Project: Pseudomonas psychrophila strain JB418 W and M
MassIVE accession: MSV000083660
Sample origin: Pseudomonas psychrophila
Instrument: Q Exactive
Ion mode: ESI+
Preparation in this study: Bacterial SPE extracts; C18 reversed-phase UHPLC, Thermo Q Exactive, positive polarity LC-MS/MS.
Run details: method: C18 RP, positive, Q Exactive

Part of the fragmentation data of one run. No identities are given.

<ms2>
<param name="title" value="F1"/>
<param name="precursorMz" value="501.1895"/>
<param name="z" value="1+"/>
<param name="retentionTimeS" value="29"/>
<masses>84.1196 203.0791 257.1012 267.0778 326.7142 366.9799</masses>
<heights>7 26 51 100 7 7</heights>
</ms2>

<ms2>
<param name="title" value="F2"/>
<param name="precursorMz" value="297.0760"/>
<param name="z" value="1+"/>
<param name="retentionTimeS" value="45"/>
<masses>84.9599 102.9702 103.0025 114.8687 275.0980 279.0656 297.0758</masses>
<heights>100 9 3 4 7 11 91</heights>
</ms2>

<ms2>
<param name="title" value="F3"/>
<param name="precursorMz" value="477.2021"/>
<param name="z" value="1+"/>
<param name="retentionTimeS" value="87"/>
<masses>84.9599 102.9704 253.0863 271.0965 281.0811 289.1070 299.0916 300.0955 317.1021</masses>
<heights>41 4 5 16 10 8 100 5 26</heights>
</ms2>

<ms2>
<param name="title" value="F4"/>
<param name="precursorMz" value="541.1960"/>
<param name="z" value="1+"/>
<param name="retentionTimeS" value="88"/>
<masses>184.9572 317.0811 318.0852 335.0924 345.0765 363.0868</masses>
<heights>7 100 10 62 77 33</heights>
</ms2>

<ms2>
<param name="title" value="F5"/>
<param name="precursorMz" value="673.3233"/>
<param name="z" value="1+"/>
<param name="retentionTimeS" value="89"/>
<masses>84.9598 101.0062 130.9321 146.8798 271.0967 281.0807 289.1078 299.0917 300.0943 317.1019 477.2018 577.2963</masses>
<heights>13 4 3 4 5 10 6 100 5 40 8 4</heights>
</ms2>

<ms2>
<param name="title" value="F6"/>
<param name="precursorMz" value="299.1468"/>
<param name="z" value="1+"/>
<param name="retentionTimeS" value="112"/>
<masses>84.9600 89.0597 133.0855 253.1647 276.1206 299.1463</masses>
<heights>11 23 6 7 5 100</heights>
</ms2>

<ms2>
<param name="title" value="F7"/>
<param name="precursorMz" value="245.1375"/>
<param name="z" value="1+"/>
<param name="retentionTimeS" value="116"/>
<masses>85.0286 132.8439 181.0977 187.0964 199.1237 225.1235 227.1179 245.1362</masses>
<heights>15 2 8 2 7 2 26 100</heights>
</ms2>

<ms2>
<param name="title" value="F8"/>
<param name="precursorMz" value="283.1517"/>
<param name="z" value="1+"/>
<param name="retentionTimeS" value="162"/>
<masses>86.0967 91.8662 115.0364 139.0730 209.0785 283.1515</masses>
<heights>3 4 6 5 13 100</heights>
</ms2>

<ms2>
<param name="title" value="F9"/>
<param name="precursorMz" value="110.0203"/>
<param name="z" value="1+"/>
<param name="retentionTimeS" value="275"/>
<masses>67.0546 72.9375 77.9990 81.0701 87.0042 88.0044 96.0094 105.0035</masses>
<heights>7 4 13 3 100 6 13 5</heights>
</ms2>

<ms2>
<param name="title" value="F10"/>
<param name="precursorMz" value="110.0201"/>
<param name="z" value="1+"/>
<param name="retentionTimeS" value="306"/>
<masses>67.0546 72.9374 77.9990 81.0701 87.0042 88.0044 96.0093 97.0096 105.0033</masses>
<heights>5 3 13 3 100 5 11 3 3</heights>
</ms2>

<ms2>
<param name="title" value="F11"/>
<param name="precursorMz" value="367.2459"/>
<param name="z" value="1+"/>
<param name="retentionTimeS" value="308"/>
<masses>59.9974 231.0976 248.2597 367.2457</masses>
<heights>5 11 6 100</heights>
</ms2>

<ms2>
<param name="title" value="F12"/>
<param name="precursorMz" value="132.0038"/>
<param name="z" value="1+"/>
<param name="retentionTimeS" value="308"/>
<masses>71.9296 72.9374 80.9928 86.0964 88.0043 90.9032 90.9477 97.0080 99.0033 100.0243 107.9503 113.9640 122.0193 125.9612</masses>
<heights>4 23 4 6 11 8 7 11 47 6 5 16 100 6</heights>
</ms2>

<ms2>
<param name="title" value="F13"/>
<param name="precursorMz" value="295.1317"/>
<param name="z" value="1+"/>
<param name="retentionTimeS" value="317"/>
<masses>71.0860 79.0547 81.0701 95.0856 97.1013 107.0857 109.1014 119.0858 123.1169 135.1170 237.1101 251.2006 277.2182 295.1313</masses>
<heights>5 6 12 10 5 6 8 5 5 7 10 6 6 100</heights>
</ms2>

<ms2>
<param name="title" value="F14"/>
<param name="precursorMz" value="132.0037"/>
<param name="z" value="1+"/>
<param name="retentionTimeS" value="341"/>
<masses>72.9375 80.9930 86.0966 88.0043 89.0022 90.9033 90.9478 97.0083 99.0033 100.0244 113.9639 115.9641 121.9663 122.0193</masses>
<heights>21 5 28 23 11 9 9 16 55 6 17 7 5 100</heights>
</ms2>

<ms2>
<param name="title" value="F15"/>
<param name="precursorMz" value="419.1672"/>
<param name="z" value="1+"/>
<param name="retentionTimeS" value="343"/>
<masses>75.9795 95.1125 123.0425 260.2998 373.1382 391.1465 392.1539 402.4648 409.1584</masses>
<heights>4 5 5 5 22 100 7 5 12</heights>
</ms2>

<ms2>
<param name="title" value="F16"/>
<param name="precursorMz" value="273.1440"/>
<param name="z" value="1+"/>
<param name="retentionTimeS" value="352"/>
<masses>53.0921 84.6701 94.4855 104.6161 117.0858 211.7264 219.6316 273.1441</masses>
<heights>4 5 5 4 5 6 6 100</heights>
</ms2>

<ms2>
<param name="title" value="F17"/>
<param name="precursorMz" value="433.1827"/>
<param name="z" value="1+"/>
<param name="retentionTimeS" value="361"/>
<masses>387.1505 405.1621 406.1662 423.1741 428.1793</masses>
<heights>15 100 12 8 6</heights>
</ms2>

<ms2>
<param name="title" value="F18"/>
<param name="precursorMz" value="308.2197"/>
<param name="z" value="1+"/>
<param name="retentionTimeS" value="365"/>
<masses>78.9652 121.0753 123.0802 129.9262 144.9398 158.9849 169.0471 229.8607 308.2196</masses>
<heights>5 5 5 5 6 4 6 5 100</heights>
</ms2>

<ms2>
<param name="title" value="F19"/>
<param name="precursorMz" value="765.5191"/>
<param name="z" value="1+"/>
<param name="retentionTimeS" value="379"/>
<masses>227.1310 245.1436 253.1473 255.1632 271.1587 273.1732 281.1421 299.1530 300.1560 317.1643 523.3321 524.3329</masses>
<heights>4 6 4 23 6 13 26 100 8 21 48 8</heights>
</ms2>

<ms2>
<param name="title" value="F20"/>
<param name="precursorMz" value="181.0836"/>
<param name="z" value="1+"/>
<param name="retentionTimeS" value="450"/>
<masses>56.9653 57.9355 83.9902 97.9914 98.9614 116.9719 123.0420 123.0803 139.9879 140.0686 181.0837</masses>
<heights>6 3 3 5 7 100 17 4 35 4 11</heights>
</ms2>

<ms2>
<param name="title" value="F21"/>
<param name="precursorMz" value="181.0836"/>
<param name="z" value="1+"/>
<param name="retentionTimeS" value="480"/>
<masses>56.9653 57.9353 98.9614 116.9719 123.0416 123.0805 139.9879 140.0688 181.0842</masses>
<heights>7 7 9 100 12 6 29 4 7</heights>
</ms2>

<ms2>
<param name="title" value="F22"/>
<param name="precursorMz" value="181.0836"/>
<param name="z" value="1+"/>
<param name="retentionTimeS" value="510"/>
<masses>57.9353 73.8843 84.0037 98.9616 116.9719 123.0414 123.0804 139.9879 140.0684 148.9611 181.0842</masses>
<heights>5 3 4 6 100 22 12 34 9 6 8</heights>
</ms2>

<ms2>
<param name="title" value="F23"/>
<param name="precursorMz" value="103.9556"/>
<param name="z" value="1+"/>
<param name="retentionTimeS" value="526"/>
<masses>58.0656 60.0812 62.9295</masses>
<heights>13 9 100</heights>
</ms2>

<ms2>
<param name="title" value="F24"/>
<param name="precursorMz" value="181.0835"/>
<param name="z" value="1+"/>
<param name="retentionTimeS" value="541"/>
<masses>91.8659 98.0369 98.9611 115.9034 116.9720 123.0418 123.0806 139.9874 140.0692 159.8422 181.0836</masses>
<heights>6 7 13 7 100 26 16 36 9 7 15</heights>
</ms2>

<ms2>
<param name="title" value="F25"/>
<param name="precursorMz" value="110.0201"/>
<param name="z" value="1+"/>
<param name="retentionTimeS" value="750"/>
<masses>68.9353 68.9431 69.9342 72.9374 77.9989 87.0041 88.0042 96.0094 97.0095 105.0036</masses>
<heights>4 9 4 3 14 100 9 9 4 4</heights>
</ms2>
